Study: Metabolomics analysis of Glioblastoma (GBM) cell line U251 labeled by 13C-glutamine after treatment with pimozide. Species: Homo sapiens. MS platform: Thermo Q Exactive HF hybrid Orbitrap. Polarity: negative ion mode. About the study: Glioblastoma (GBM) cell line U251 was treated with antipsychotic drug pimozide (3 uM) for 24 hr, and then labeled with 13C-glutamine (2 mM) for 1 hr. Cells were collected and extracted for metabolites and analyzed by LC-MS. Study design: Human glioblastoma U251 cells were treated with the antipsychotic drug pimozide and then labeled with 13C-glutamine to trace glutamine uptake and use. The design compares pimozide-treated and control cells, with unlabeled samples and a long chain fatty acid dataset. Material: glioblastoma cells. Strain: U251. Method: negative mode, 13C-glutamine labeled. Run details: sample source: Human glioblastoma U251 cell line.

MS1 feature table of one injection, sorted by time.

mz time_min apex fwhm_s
207.931 4.66 1.1e5 25
128.960 4.66 2.1e5 25
277.770 4.66 1.1e5 5
253.827 4.67 1.3e5 6
259.816 4.67 6.9e5 13
176.039 4.67 5.0e5 3
158.939 4.67 1.6e5 22
169.834 4.67 1.4e5 10
322.864 4.67 1.4e5 6
235.926 4.67 5.5e5 20
249.942 4.67 2.6e5 21
258.819 4.67 1.4e5 7
181.838 4.67 1.4e5 6
179.841 4.68 1.4e5 6
207.837 4.68 1.3e5 6
135.895 4.68 1.3e5 7
88.004 4.68 1.1e5 28
219.845 4.68 1.3e5 5
192.929 4.68 1.4e5 23
101.941 4.68 2.0e5 5
113.926 4.68 1.2e5 6
145.924 4.69 3.7e5 5
189.921 4.69 1.7e5 5
205.840 4.69 1.4e5 5
118.924 4.69 8.7e5 4
116.921 4.69 2.5e5 6
102.932 4.69 1.4e5 6
142.929 4.69 1.6e5 5
286.888 4.70 1.1e5 7
245.103 4.70 1.4e5 4
129.019 4.71 1.8e5 8
357.061 4.71 1.6e5 1
278.973 4.71 2.0e5 1
543.265 4.71 1.4e5 2
186.077 4.71 1.2e5 2
318.982 4.72 1.4e5 2
227.129 4.72 3.9e5 1
154.015 4.72 3.5e5 1
440.997 4.72 2.0e5 1
236.979 4.72 1.9e5 1
